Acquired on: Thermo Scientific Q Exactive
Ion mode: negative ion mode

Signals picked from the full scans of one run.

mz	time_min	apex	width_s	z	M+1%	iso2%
356.903	14.34	4.0e4	11	-	-	-
436.773	14.34	4.0e4	26	-	-	-
132.946	14.36	2.5e5	18	-	-	-
451.126	14.36	2.3e5	11	-	-	-
77.015	14.36	1.7e5	17	-	-	-
159.939	14.36	1.3e5	16	-	-	-
156.968	14.36	1.0e5	11	-	-	-
157.010	14.36	8.7e4	13	-	-	-
97.977	14.36	6.0e4	17	-	-	-
196.926	14.36	5.7e4	18	-	-	-
156.945	14.36	5.6e4	14	-	-	-
298.880	14.36	5.3e4	20	-	-	-
335.139	14.36	5.3e4	13	-	-	-
156.969	14.36	5.0e4	11	-	-	-
549.102	14.36	4.4e4	8	-	-	-
160.001	14.36	4.4e4	31	-	-	-
511.147	14.38	2.9e5	11	-	-	-
350.869	14.38	2.5e5	13	-	-	-
172.001	14.38	9.1e4	18	-	-	-
609.124	14.38	8.6e4	11	-	-	-
238.859	14.38	8.5e4	30	-	-	-
492.854	14.38	7.6e4	11	-	-	-
396.857	14.38	5.8e4	14	-	-	-
686.810	14.38	5.2e4	7	-	-	-
510.143	14.38	4.7e4	10	-	-	-
216.028	14.41	3.7e5	18	-	-	-
450.922	14.41	3.7e5	10	-	-	-
256.947	14.41	3.0e5	16	-	-	-
334.838	14.41	2.6e5	20	-	-	-
490.857	14.41	2.3e5	10	-	-	-
296.882	14.41	2.1e5	16	-	-	-
394.859	14.41	2.0e5	14	-	-	-
452.901	14.41	1.9e5	10	-	-	-
354.924	14.41	1.8e5	13	-	-	-
506.888	14.41	1.3e5	10	-	-	-
492.836	14.41	1.2e5	10	-	-	-
452.920	14.41	1.2e5	8	-	-	-
290.935	14.41	1.1e5	17	-	-	-
328.890	14.41	1.1e5	13	-	-	-
550.877	14.41	1.0e5	8	-	-	-
588.833	14.41	1.0e5	10	-	-	-
159.965	14.41	9.9e4	31	-	-	-
432.815	14.41	9.3e4	16	-	-	-
336.971	14.41	9.2e4	13	-	-	-
448.846	14.41	9.1e4	11	-	-	-
388.912	14.41	8.4e4	10	-	-	-
590.813	14.41	7.1e4	10	-	-	-
454.899	14.41	6.9e4	8	-	-	-
214.955	14.41	6.5e4	14	-	-	-
139.975	14.41	6.1e4	20	-	-	-
548.898	14.41	5.7e4	8	-	-	-
336.817	14.41	5.6e4	26	-	-	-
508.886	14.41	4.9e4	7	-	-	-
230.913	14.41	4.8e4	24	-	-	-
648.855	14.41	4.6e4	8	-	-	-
494.834	14.41	4.6e4	11	-	-	-
172.985	14.41	4.6e4	10	-	-	-
152.035	14.41	4.5e4	139	-	-	-
376.906	14.41	4.4e4	17	-	-	-
299.989	14.41	4.1e4	14	-	-	-
337.945	14.41	4.0e4	10	-	-	-
138.019	14.43	3.6e5	160	-	-	-
192.957	14.43	3.3e5	21	-	-	-
374.949	14.43	1.5e5	14	-	-	-
134.943	14.43	1.1e5	16	-	-	-
160.968	14.43	9.8e4	21	-	-	-
216.994	14.43	8.5e4	21	-	-	-
143.970	14.43	7.7e4	18	-	-	-
336.836	14.43	7.1e4	21	-	-	-
434.794	14.43	5.9e4	27	-	-	-
590.831	14.43	5.1e4	11	-	-	-
258.945	14.43	4.1e4	16	-	-	-
171.957	14.43	4.0e4	14	-	-	-
174.017	14.43	4.0e4	14	-	-	-
98.025	14.46	1.2e5	164	-	-	-
144.973	14.46	4.9e4	17	-	-	-
392.937	14.46	4.5e4	11	-	-	-
96.969	14.48	7.8e4	54	-	-	-
95.986	14.48	5.5e4	31	-	-	-
116.959	14.50	1.6e5	33	-	-	-
120.012	14.53	6.7e4	36	-	-	-
145.098	14.53	5.0e4	46	-	-	-
158.925	14.55	5.4e4	10	-	-	-
121.014	14.55	4.5e4	14	-	-	-
160.949	14.60	2.7e5	33	-	-	-
156.928	14.72	3.0e5	10	-	-	-
95.980	14.72	1.2e5	30	-	-	-
161.944	14.72	6.3e4	20	-	-	-
117.955	14.72	5.4e4	22	-	-	-
132.900	14.72	4.2e4	17	-	-	-
162.940	14.74	2.4e5	19	-	-	-
76.970	14.74	1.8e5	33	-	-	-
77.015	14.74	1.3e5	21	-	-	-
220.887	14.77	1.2e5	9	-	-	-
236.918	14.77	1.0e5	7	-	-	-
96.977	14.77	7.0e4	30	-	-	-
318.864	14.77	6.6e4	7	-	-	-
136.891	14.79	2.4e5	19	-	-	-
189.013	14.79	1.4e5	11	-	-	-
278.929	14.79	1.2e5	10	-	-	-
203.028	14.79	8.5e4	13	-	-	-
135.895	14.79	7.7e4	19	-	-	-
106.041	14.79	6.7e4	34	-	-	-
188.905	14.79	6.3e4	22	-	-	-
248.072	14.79	4.7e4	12	-	-	-
318.921	14.79	4.5e4	6	-	-	-
220.944	14.82	1.7e5	7	-	-	-
286.916	14.82	9.6e4	7	-	-	-
122.025	14.82	4.4e4	7	-	-	-
196.983	14.84	1.8e5	11	-	-	-
313.171	14.84	1.4e5	15	-	-	-
100.985	14.84	1.3e5	10	-	-	-
156.927	14.84	1.1e5	13	-	-	-
144.975	14.84	1.1e5	7	-	-	-
302.947	14.84	9.5e4	7	-	-	-
270.003	14.84	5.7e4	21	-	-	-
336.971	14.84	4.8e4	7	-	-	-
176.983	14.86	4.1e5	13	-	-	-
262.955	14.86	3.9e5	8	-	-	-
154.947	14.86	3.9e5	13	-	-	-
96.976	14.86	3.4e5	51	-	-	-
114.934	14.86	2.7e5	7	-	-	-
101.981	14.86	2.2e5	6	-	-	-
195.906	14.86	1.5e5	10	-	-	-
118.927	14.86	1.4e5	4	-	-	-
159.939	14.86	1.4e5	4	-	-	-
237.953	14.86	8.3e4	4	-	-	-
162.960	14.86	8.0e4	7	-	-	-
310.935	14.86	6.5e4	7	-	-	-
368.919	14.86	4.9e4	7	-	-	-
272.883	14.86	4.5e4	9	-	-	-
278.986	14.89	3.8e5	11	-	-	-
344.958	14.89	2.9e5	10	-	-	-
232.979	14.89	1.8e5	6	-	-	-
270.942	14.89	1.4e5	8	-	-	-
258.986	14.89	1.2e5	13	-	-	-
86.025	14.89	1.1e5	68	-	-	-
173.957	14.89	9.5e4	4	-	-	-
384.951	14.89	9.1e4	8	-	-	-
136.991	14.89	8.2e4	109	-	-	-
130.060	14.89	7.1e4	68	-	-	-
197.993	14.89	6.7e4	8	-	-	-
293.999	14.89	6.6e4	6	-	-	-
548.956	14.89	6.0e4	8	-	-	-
257.015	14.89	5.7e4	8	-	-	-
300.991	14.89	5.3e4	7	-	-	-
426.961	14.91	3.1e5	8	-	-	-
434.948	14.91	2.1e5	7	-	-	-
352.945	14.91	1.9e5	10	-	-	-
156.001	14.91	1.6e5	39	-	-	-
299.006	14.91	1.4e5	10	-	-	-
99.037	14.91	9.7e4	13	-	-	-
235.181	14.91	8.8e4	11	-	-	-
466.953	14.91	7.9e4	6	-	-	-
283.028	14.91	7.1e4	13	-	-	-
166.994	14.91	6.9e4	6	-	-	-
474.940	14.91	6.2e4	6	-	-	-
166.983	14.93	3.5e5	10	-	-	-
442.992	14.93	3.3e5	11	-	-	-
590.967	14.93	2.8e5	12	-	-	-
516.951	14.93	2.6e5	11	-	-	-
181.086	14.93	1.4e5	11	-	-	-
101.006	14.93	1.2e5	7	-	-	-
395.174	14.93	1.1e5	6	-	-	-
227.005	14.93	9.5e4	12	-	-	-
630.959	14.93	8.6e4	7	-	-	-
150.002	14.93	8.4e4	149	-	-	-
221.154	14.93	7.9e4	12	-	-	-
168.066	14.93	7.6e4	8	-	-	-
568.985	14.93	7.4e4	9	-	-	-
186.038	14.95	4.0e5	14	-	-	-
180.037	14.95	3.4e5	8	-	-	-
508.964	14.95	2.4e5	10	-	-	-
197.048	14.95	2.4e5	12	-	-	-
137.027	14.95	1.8e5	8	-	-	-
352.213	14.95	1.7e5	10	-	-	-
282.057	14.95	1.0e5	13	-	-	-
268.041	14.95	8.8e4	6	-	-	-
463.969	14.95	8.0e4	6	-	-	-
117.001	14.95	5.0e4	7	-	-	-
658.975	14.98	4.1e5	18	-	-	-
598.954	14.98	3.9e5	11	-	-	-
265.075	14.98	1.9e5	12	-	-	-
140.991	14.98	1.7e5	8	-	-	-
524.995	14.98	1.5e5	10	-	-	-
524.966	14.98	1.3e5	7	-	-	-
215.015	14.98	1.3e5	7	-	-	-
638.946	14.98	1.2e5	6	-	-	-
494.969	14.98	1.2e5	12	-	-	-
212.090	14.98	1.1e5	7	-	-	-
425.004	14.98	1.1e5	9	-	-	-
118.969	15.00	3.7e5	33	-	-	-
731.012	15.00	3.1e5	9	-	-	-
672.970	15.00	2.8e5	9	-	-	-
201.020	15.00	2.7e5	9	-	-	-
265.016	15.00	2.6e5	10	-	-	-
343.001	15.00	2.3e5	15	-	-	-
390.000	15.00	2.3e5	5	-	-	-
82.003	15.00	2.3e5	6	-	-	-
576.972	15.00	2.0e5	9	-	-	-
